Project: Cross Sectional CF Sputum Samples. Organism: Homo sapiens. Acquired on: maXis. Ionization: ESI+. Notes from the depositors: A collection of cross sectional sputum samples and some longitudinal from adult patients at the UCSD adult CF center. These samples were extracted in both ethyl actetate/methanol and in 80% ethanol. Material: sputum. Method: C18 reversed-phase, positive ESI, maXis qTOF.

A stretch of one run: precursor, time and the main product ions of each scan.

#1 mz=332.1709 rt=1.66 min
MZ, intensity %
149.033, 100
105.000, 23
60.910, 15
88.003, 15
86.059, 14
120.053, 14
215.073, 14
175.082, 13
261.079, 13
109.026, 12
129.032, 12
76.997, 11
285.150, 11
142.033, 10

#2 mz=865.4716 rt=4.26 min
MZ, intensity %
381.163, 100
382.168, 36
708.386, 31
672.862, 30
86.057, 28
607.364, 28
494.250, 24
852.457, 24
605.319, 24
495.264, 23
329.167, 22
777.914, 22
851.445, 19
58.020, 19

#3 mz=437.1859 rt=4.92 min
MZ, intensity %
437.187, 100
303.108, 10
304.103, 4
137.084, 4
92.028, 3
78.004, 3
329.982, 3
140.038, 3
112.992, 3
120.054, 3
235.046, 3
195.108, 3
316.257, 3
162.076, 3

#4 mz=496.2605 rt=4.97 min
MZ, intensity %
311.245, 100
437.183, 51
438.194, 20
121.070, 16
124.970, 16
312.247, 15
237.205, 15
324.235, 14
184.051, 13
439.193, 13
173.001, 10
319.066, 10
219.193, 10
287.235, 10

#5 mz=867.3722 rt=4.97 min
MZ, intensity %
453.160, 100
454.163, 29
455.159, 21
437.189, 6
490.294, 5
456.163, 4
311.247, 4
312.247, 3

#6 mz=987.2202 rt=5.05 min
MZ, intensity %
358.160, 100
494.317, 24
471.246, 24
359.165, 20
516.302, 15
574.257, 11
341.136, 10
360.167, 8
184.049, 8
597.299, 8
252.841, 8
985.620, 7
542.315, 7
212.080, 7

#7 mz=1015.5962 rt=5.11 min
MZ, intensity %
494.318, 100
495.324, 25
184.049, 10
104.072, 8
496.327, 8
476.304, 4
361.267, 4

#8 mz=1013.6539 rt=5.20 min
MZ, intensity %
520.330, 100
184.049, 73
494.316, 66
1013.658, 48
542.314, 26
521.334, 24
495.321, 17
543.330, 16
522.333, 13
185.053, 12
544.336, 11
104.072, 11
545.338, 11
483.248, 9

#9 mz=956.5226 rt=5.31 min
MZ, intensity %
542.316, 100
543.319, 30
483.241, 18
363.291, 11
313.258, 10
484.247, 8
518.320, 8
104.075, 7
184.050, 7
592.350, 7
339.275, 6
544.323, 5
514.303, 5
182.088, 4

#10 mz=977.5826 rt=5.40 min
MZ, intensity %
454.285, 100
496.331, 47
436.275, 39
455.288, 33
313.258, 31
339.275, 20
497.340, 14
184.051, 11
437.275, 9
524.295, 9
314.266, 8
498.345, 6
456.289, 6
216.039, 5

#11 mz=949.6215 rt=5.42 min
MZ, intensity %
496.333, 100
497.334, 17
184.051, 14
104.073, 10
339.274, 9
518.382, 5
362.693, 4
425.168, 4
518.287, 4
340.281, 4
479.325, 4
645.324, 4
185.043, 4
200.820, 4

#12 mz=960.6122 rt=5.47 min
MZ, intensity %
522.352, 100
184.051, 66
523.353, 28
339.275, 26
440.302, 17
480.298, 10
185.053, 8
504.336, 7
524.354, 7
524.298, 5
496.332, 5
523.987, 5
441.309, 4
340.282, 4

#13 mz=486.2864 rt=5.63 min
MZ, intensity %
313.261, 100
443.245, 33
314.263, 26
176.969, 25
98.948, 20
172.995, 12
444.247, 10
257.232, 8
154.983, 8
239.223, 7
315.262, 7
445.255, 7
308.827, 5
85.063, 5

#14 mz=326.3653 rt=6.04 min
MZ, intensity %
326.364, 100
186.199, 58
187.199, 10
184.181, 9
216.964, 7
157.038, 7
187.088, 7
93.030, 6
107.030, 6
197.107, 6
185.019, 6
62.926, 6
163.207, 5
207.241, 5

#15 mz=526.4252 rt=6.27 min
MZ, intensity %
523.591, 100
339.274, 27
184.049, 27
98.947, 19
133.055, 14
342.289, 13
524.602, 12
524.408, 12
341.293, 11
124.966, 11
510.733, 10
497.863, 10
186.056, 9
121.033, 9

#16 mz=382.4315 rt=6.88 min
MZ, intensity %
382.431, 100
338.327, 11
159.144, 7
313.773, 7
201.148, 7
242.266, 7
322.303, 7
97.078, 6
243.274, 6
95.022, 6
94.073, 6
315.671, 6
380.374, 6
269.134, 5

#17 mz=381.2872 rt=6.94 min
MZ, intensity %
109.068, 100
133.075, 51
121.071, 50
230.052, 45
110.892, 43
186.203, 43
207.092, 43
98.935, 41
185.000, 40
111.083, 38
130.130, 37
131.130, 37
85.122, 36
149.052, 36

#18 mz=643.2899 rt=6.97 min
MZ, intensity %
643.292, 100
255.217, 17
369.277, 17
272.195, 16
160.063, 16
375.184, 16
139.078, 15
106.036, 15
256.217, 15
393.170, 15
184.051, 14
156.113, 14
283.163, 14
309.257, 14

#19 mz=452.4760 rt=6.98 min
MZ, intensity %
452.475, 100
228.212, 22
256.245, 18
200.180, 17
284.273, 12
200.221, 7
97.027, 7
279.163, 6
229.107, 6
200.153, 6
188.026, 6
345.269, 6
223.065, 6
102.053, 6

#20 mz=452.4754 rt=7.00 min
MZ, intensity %
452.475, 100
284.285, 11
257.247, 11
228.212, 8
211.195, 7
341.225, 7
270.230, 7
97.033, 7
253.130, 6
439.020, 6
214.234, 6
225.074, 6
245.131, 6
320.809, 6

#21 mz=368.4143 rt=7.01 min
MZ, intensity %
368.413, 100
324.315, 22
105.037, 13
300.934, 12
142.957, 12
172.149, 11
268.241, 11
145.070, 11
147.087, 11
258.210, 11
353.167, 10
112.079, 10
298.301, 10
311.299, 10

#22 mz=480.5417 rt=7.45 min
MZ, intensity %
480.542, 100
256.246, 19
228.213, 11
256.284, 10
229.218, 8
212.210, 7
140.038, 7
97.066, 7
467.767, 7
254.231, 7
242.262, 7
401.865, 7
133.061, 6
200.173, 6
